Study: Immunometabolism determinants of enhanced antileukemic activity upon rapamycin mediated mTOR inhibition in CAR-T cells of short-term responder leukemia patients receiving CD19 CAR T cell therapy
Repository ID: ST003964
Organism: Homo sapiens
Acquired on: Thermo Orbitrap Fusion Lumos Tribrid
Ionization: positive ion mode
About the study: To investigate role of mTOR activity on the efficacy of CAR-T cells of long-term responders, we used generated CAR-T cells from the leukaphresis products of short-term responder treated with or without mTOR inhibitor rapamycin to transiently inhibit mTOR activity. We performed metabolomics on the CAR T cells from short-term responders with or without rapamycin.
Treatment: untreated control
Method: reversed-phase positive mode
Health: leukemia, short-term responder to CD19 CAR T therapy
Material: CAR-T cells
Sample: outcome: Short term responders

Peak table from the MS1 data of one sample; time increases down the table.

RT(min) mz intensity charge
7.14 113.9637 1.1e6 -
7.14 137.1325 7.1e5 -
7.16 102.9702 8.3e5 -
7.17 125.9862 7.8e5 -
7.17 153.9559 4.1e5 -
7.21 102.9702 7.8e5 -
7.21 115.9700 2.9e5 -
7.22 137.1325 7.3e5 -
7.22 128.0192 4.1e5 -
7.22 358.0675 3.3e5 -
7.23 118.9426 2.1e6 -
7.23 373.0806 6.4e5 -
7.23 140.9820 2.9e5 1
7.24 101.0961 2.9e5 -
7.25 136.9532 6.1e5 -
7.27 102.9702 7.5e5 -
7.28 137.9869 3.8e5 -
7.29 137.1324 7.3e5 -
7.29 146.9375 4.0e5 -
7.30 102.9702 8.2e5 -
7.30 125.9862 7.8e5 -
7.32 144.9611 1.1e6 -
7.33 128.0192 4.0e5 -
7.33 115.9700 3.3e5 -
7.35 137.1325 7.3e5 -
7.35 126.9505 4.9e5 -
7.39 102.9703 8.2e5 -
7.41 293.1216 3.1e5 -
7.43 328.1391 3.3e5 -
7.47 125.9862 8.4e5 -
7.52 153.1274 1.3e6 -
7.52 351.1243 3.1e5 1
7.53 357.0671 1.5e6 -
7.53 140.9821 3.1e5 -
7.54 299.0619 1.3e6 -
7.54 281.0509 7.8e5 -
7.54 224.0634 7.1e5 -
7.54 101.0961 3.4e5 -
7.55 137.1325 7.5e5 -
7.55 225.0607 5.6e5 -
7.55 375.0953 5.3e5 -
7.56 125.9862 8.4e5 -
7.58 143.9590 3.5e5 -
7.59 107.9504 5.5e5 -
7.61 125.9862 8.6e5 -
7.61 102.9703 7.3e5 -
7.61 126.9505 4.4e5 -
7.61 140.9820 2.9e5 -
7.64 113.9637 1.3e6 -
7.64 137.1325 7.2e5 -
7.65 118.0862 1.6e6 -
7.65 128.0192 4.5e5 -
7.70 140.9821 4.1e5 -
7.72 136.9532 4.0e5 -
7.73 128.0192 5.0e5 -
7.76 137.1325 7.0e5 -
7.78 137.9869 5.3e5 -
7.83 128.0193 5.3e5 -
7.84 113.9637 1.5e6 -
7.86 122.0192 3.5e5 -
7.87 137.1325 6.3e5 -
7.87 138.9860 5.3e5 -
7.87 132.0036 4.4e5 -
7.87 140.9821 4.4e5 -
7.88 125.9862 8.9e5 -
7.88 137.9869 6.3e5 -
7.91 130.0079 4.0e5 -
7.94 132.0036 4.5e5 -
7.95 130.9664 6.4e5 -
7.95 110.0087 3.8e5 1
7.97 123.0804 4.5e5 -
7.99 139.9633 2.9e5 -
8.00 125.9862 8.8e5 -
8.00 236.9388 8.2e5 -
8.00 123.0804 4.9e5 -
8.01 122.0192 3.5e5 -
8.02 118.0862 1.7e6 -
8.02 152.0473 6.3e5 -
8.03 137.1325 5.7e5 -
8.03 128.0192 5.7e5 -
8.03 130.0079 4.3e5 -
8.04 123.0804 5.2e5 -
8.06 116.9665 1.2e6 -
8.06 138.9860 6.0e5 -
8.07 140.9821 5.3e5 -
8.07 128.0192 4.4e5 1
8.09 132.0036 5.5e5 -
8.09 141.9787 5.4e5 -
8.09 130.0079 4.3e5 -
8.10 120.0236 3.1e5 -
8.11 122.0192 4.4e5 -
8.13 130.0079 4.8e5 -
8.14 217.9596 4.5e5 -
8.14 135.9453 4.4e5 -
8.17 116.9662 1.1e6 -
8.17 138.9860 6.8e5 -
8.17 122.0192 4.4e5 -
8.17 120.0236 3.1e5 -
8.18 182.9852 1.3e6 -
8.18 137.1325 5.2e5 -
8.19 140.9821 4.9e5 1
8.21 123.0804 1.0e6 1
8.21 130.9664 6.9e5 -
8.21 128.0192 4.2e5 -
8.23 151.0353 3.7e5 -
8.24 140.9821 5.3e5 -
8.30 128.9508 1.1e6 -
8.30 194.1176 8.0e5 -
8.30 125.9862 7.9e5 -
8.30 120.0236 3.3e5 -
8.31 150.0142 4.7e5 -
8.32 167.9771 1.2e6 -
8.33 128.0192 3.4e5 -
8.34 137.9870 7.3e5 -
8.34 122.0964 3.6e5 -
8.35 132.0036 6.5e5 -
8.35 137.1325 4.7e5 -
8.39 158.0029 9.3e5 -
8.39 130.0079 4.8e5 -
8.41 118.0862 1.5e6 -
8.41 123.0804 7.0e5 -
8.41 122.0964 3.8e5 -
8.45 137.1325 4.7e5 -
8.47 122.0964 4.7e5 -
8.47 198.1601 3.7e5 -
8.52 128.9507 1.0e6 -
8.52 120.0236 3.2e5 -
8.53 158.0029 1.0e6 -
8.56 178.1227 1.1e6 -
8.58 990.3487 3.3e5 2
8.60 128.9508 9.8e5 -
8.60 145.0353 8.9e5 -
8.60 123.0804 5.2e5 -
8.60 140.9820 4.6e5 -
8.60 130.0079 4.4e5 -
8.60 137.1325 4.2e5 -
8.61 120.0236 3.3e5 -
8.66 137.1325 4.1e5 -
8.67 116.9662 4.5e5 -
8.67 122.0192 3.7e5 -
8.69 138.9860 5.3e5 -
8.69 130.0079 4.5e5 -
8.73 140.9821 4.4e5 -
8.74 120.0236 3.2e5 -
8.78 125.9862 7.9e5 -
8.81 123.0997 3.2e5 -
8.85 145.0353 1.0e6 -
8.85 128.9507 9.6e5 -
8.85 152.0706 7.7e5 -
8.85 140.9820 4.1e5 -
8.86 329.1424 7.4e5 1
8.87 138.0914 3.3e5 -
8.88 132.0036 5.6e5 -
8.89 125.9862 7.8e5 1
8.89 123.0804 4.3e5 -
8.90 220.1181 1.9e6 1
8.90 242.1000 3.6e5 1
8.92 137.1325 3.5e5 -
8.95 354.5789 4.1e5 -
8.98 125.9862 7.2e5 -
8.98 130.9664 5.5e5 -
8.98 143.0396 3.5e5 -
8.99 140.9820 3.4e5 -
8.99 124.0869 3.1e5 -
9.00 247.1666 1.0e6 1
9.00 130.0079 4.0e5 -
9.01 138.0913 8.7e5 -
9.01 130.9664 5.1e5 -
9.01 122.0193 2.9e5 -
9.04 123.0997 5.3e5 -
9.05 167.0128 3.5e5 -
9.06 140.9821 3.2e5 -
9.09 137.0460 3.4e5 -
9.11 232.0589 6.4e5 -
9.11 125.5383 4.6e5 -
9.12 252.0023 1.8e6 -
9.12 256.0391 1.1e6 -
9.12 293.0290 8.7e5 -
9.12 188.0300 7.4e5 -
9.12 138.0913 7.1e5 -
9.12 265.0339 5.3e5 -
9.12 373.1732 5.1e5 -
9.12 261.0180 4.2e5 -
9.12 224.0074 3.7e5 -
9.12 289.0346 3.4e5 -
9.12 233.0232 3.0e5 -
9.13 510.1524 1.9e6 1
9.13 172.0588 1.6e6 -
9.13 248.0978 1.1e6 -
9.13 250.0316 9.3e5 -
9.13 137.0463 6.6e5 -
9.13 181.0642 5.9e5 -
9.13 140.0682 5.9e5 -
9.13 304.0869 5.9e5 -
9.13 365.0936 4.9e5 -
9.13 348.1240 4.7e5 -
9.13 146.0601 4.6e5 -
9.13 479.2103 4.6e5 -
9.13 494.1847 3.6e5 -
9.13 500.1571 3.5e5 -
9.13 313.0818 3.3e5 -
9.13 357.0870 3.1e5 -
9.13 360.0800 3.1e5 -
9.15 349.0799 2.1e6 1
9.15 501.1577 2.0e6 1
9.15 357.0713 9.2e5 -
9.15 361.0830 8.6e5 -
9.15 356.0795 6.0e5 -
9.15 342.1068 4.2e5 -
9.15 302.1964 3.9e5 1
9.15 259.0936 3.6e5 -
9.16 394.0512 4.6e5 -
9.16 223.0490 4.3e5 -
9.16 252.0270 4.1e5 -
9.16 409.1375 3.9e5 -
9.16 363.0783 3.2e5 -
9.16 274.0496 3.1e5 -
9.17 238.0763 5.6e5 -
9.18 215.0602 3.7e5 -
9.19 216.0813 3.0e5 -
9.20 128.9507 6.8e5 -
9.24 113.9637 1.9e6 1
9.24 138.0913 6.8e5 -
9.25 118.0862 1.3e6 -
9.25 240.1807 7.2e5 1
9.25 140.9821 3.0e5 -
9.26 217.1047 1.5e6 1
9.26 132.0036 4.6e5 -
9.27 195.1227 2.1e6 1
9.27 145.0353 1.0e6 -
9.27 123.0997 4.0e5 -
9.29 113.9637 1.8e6 -
9.29 138.0913 6.3e5 -
9.29 143.0396 4.3e5 -
9.32 113.9637 1.9e6 -
9.32 243.1830 6.5e5 2
9.32 123.0403 3.1e5 -
9.35 123.0804 4.3e5 -
9.36 128.9507 8.3e5 -
9.36 136.0618 6.8e5 -
9.37 130.9664 4.5e5 -
9.41 128.9508 8.5e5 -
9.42 196.1332 9.5e5 1
9.42 138.0913 6.6e5 -
9.42 130.9664 4.6e5 -
9.43 113.9637 1.8e6 -
9.43 132.0036 4.2e5 -
9.43 123.0403 3.3e5 -
9.43 137.1325 3.2e5 -
9.45 145.0352 1.0e6 -
9.45 130.9664 4.8e5 -
9.49 208.1162 1.9e6 -
9.50 125.9862 7.4e5 -
9.50 141.0910 5.2e5 -
9.51 190.9931 1.5e6 -
9.51 857.7632 5.4e5 -
9.51 130.9664 4.8e5 -
9.51 735.3698 4.6e5 -
9.51 735.5132 4.2e5 -
9.51 735.2267 4.1e5 -
9.51 132.0036 4.0e5 -
9.51 857.5961 3.5e5 3
9.51 735.6568 3.2e5 -
9.51 858.0974 3.0e5 -
9.53 712.3629 1.9e6 -
9.53 830.7548 1.8e6 1
9.53 712.5059 1.7e6 -
9.53 712.2195 1.7e6 -
9.53 830.5878 1.5e6 3
9.53 712.0765 1.3e6 -
9.53 831.0889 1.2e6 -
9.53 712.6493 1.2e6 -
9.53 181.0837 8.2e5 1
9.53 711.9333 7.9e5 1
9.53 712.7924 6.4e5 -
9.53 623.4433 6.0e5 -
9.53 830.4204 5.9e5 1
9.53 623.3181 5.0e5 -
9.53 623.1926 3.9e5 2
9.53 623.5687 3.8e5 -
9.53 997.1041 3.2e5 -
9.54 996.9038 4.2e5 -
9.54 996.7026 3.6e5 -
9.56 284.2069 5.8e5 1
9.57 556.4804 5.9e5 -
9.57 256.1755 5.0e5 1
9.57 695.3488 4.7e5 2
9.57 556.2797 4.5e5 -
9.58 239.1491 2.0e6 1
9.58 261.1309 7.8e5 1
9.58 236.9388 5.5e5 -
9.58 556.6809 4.3e5 -
9.58 171.9930 4.1e5 -
9.58 123.0403 3.9e5 -
9.59 162.9981 9.1e5 -
9.59 128.9507 8.0e5 -
9.59 130.9664 4.3e5 -
9.59 708.0802 3.3e5 -
9.60 708.3677 1.0e6 -
9.60 826.2609 7.9e5 -
9.60 708.5107 6.9e5 -
9.60 826.0935 5.9e5 3
9.60 708.6541 5.9e5 -
9.60 826.5949 5.5e5 -
9.60 708.7972 5.2e5 -
9.60 446.5774 4.4e5 3
9.60 619.9476 3.3e5 2
9.61 182.1087 8.2e5 1
9.61 138.0913 7.1e5 -
9.61 708.2247 5.9e5 -
9.61 130.0079 3.8e5 -
9.61 136.1031 3.5e5 -
9.61 261.1445 3.2e5 -
9.62 114.0912 4.0e5 -
9.63 756.8087 3.1e5 -
9.63 343.0342 2.9e5 -
9.64 882.1066 9.9e5 2
9.64 756.3786 8.6e5 -
9.64 756.6653 7.3e5 -
9.64 1026.5165 5.4e5 -
9.64 1058.3252 4.1e5 -
9.64 755.9477 3.2e5 -
9.65 993.1037 2.0e6 -
9.65 641.5756 1.8e6 -
9.65 641.7008 1.8e6 -
9.65 732.7989 1.6e6 1
9.65 854.7633 1.6e6 -
9.65 855.7657 1.5e6 -
9.65 733.6579 1.4e6 -
9.65 641.8261 1.3e6 -
9.65 756.2354 1.2e6 -
9.65 1026.3158 1.2e6 -
9.65 641.4502 1.2e6 2
9.65 1026.1159 1.1e6 -
9.65 1025.9149 1.1e6 1
9.65 881.9397 9.9e5 3
9.65 756.0921 9.7e5 -
9.65 1025.7146 9.5e5 1
9.65 756.5219 9.4e5 -
9.65 836.9074 8.2e5 -
9.65 882.4405 6.7e5 -
9.65 661.9578 6.0e5 -
9.65 717.6367 5.8e5 -
9.65 641.3250 5.3e5 1
9.65 1025.5139 4.8e5 -
9.65 856.0999 4.2e5 -
9.65 707.9344 4.1e5 -
9.65 881.7718 3.8e5 1
9.65 1002.0884 3.5e5 -
9.65 818.5818 3.3e5 -
9.65 1282.1419 3.3e5 2
9.65 716.3535 3.1e5 -
9.66 1241.6286 1.9e6 2
9.66 1241.3779 1.4e6 2
9.66 621.9453 9.7e5 -
9.66 642.0767 6.4e5 -
9.66 552.5072 5.8e5 -
9.66 707.5050 4.4e5 -
9.66 837.2421 4.3e5 -
9.66 1246.8733 3.5e5 2
9.66 707.3622 3.4e5 -
9.66 997.8995 3.3e5 -
9.66 694.9307 3.3e5 -
9.66 1003.8864 3.1e5 -
9.66 703.5002 3.0e5 -
9.66 1004.0887 2.9e5 -
9.66 703.6455 2.9e5 -
9.67 1247.1221 5.8e5 2
9.67 836.7406 4.9e5 3
9.67 552.7293 3.4e5 -
9.67 717.7802 3.4e5 -
9.67 834.5810 3.4e5 -
9.67 1281.8893 3.2e5 2
9.68 1241.1275 5.3e5 -
9.68 716.2099 2.9e5 -
9.69 149.6155 3.9e5 -
9.69 717.4929 3.7e5 -
9.69 619.0717 2.9e5 -
9.70 113.9636 1.6e6 -
9.70 118.0862 1.1e6 -
9.72 877.6119 2.9e5 3
9.73 987.9118 2.2e6 1
9.73 729.0899 2.1e6 1
9.73 850.6037 1.8e6 3
9.73 1234.8874 1.8e6 2
9.73 729.5198 1.4e6 -
9.73 729.6632 1.4e6 -
9.73 850.4365 1.3e6 3
9.73 638.2052 1.2e6 -
9.73 638.4560 9.5e5 -
9.73 638.0798 9.2e5 2
9.73 138.0913 9.0e5 -
9.73 549.2883 7.4e5 3
9.73 618.5749 6.6e5 -
9.73 1020.7222 6.6e5 -
9.73 850.2690 6.2e5 1
9.73 1020.5226 6.1e5 -
9.73 729.8060 5.9e5 -
9.73 728.9468 4.7e5 -
9.73 1020.9239 4.6e5 -
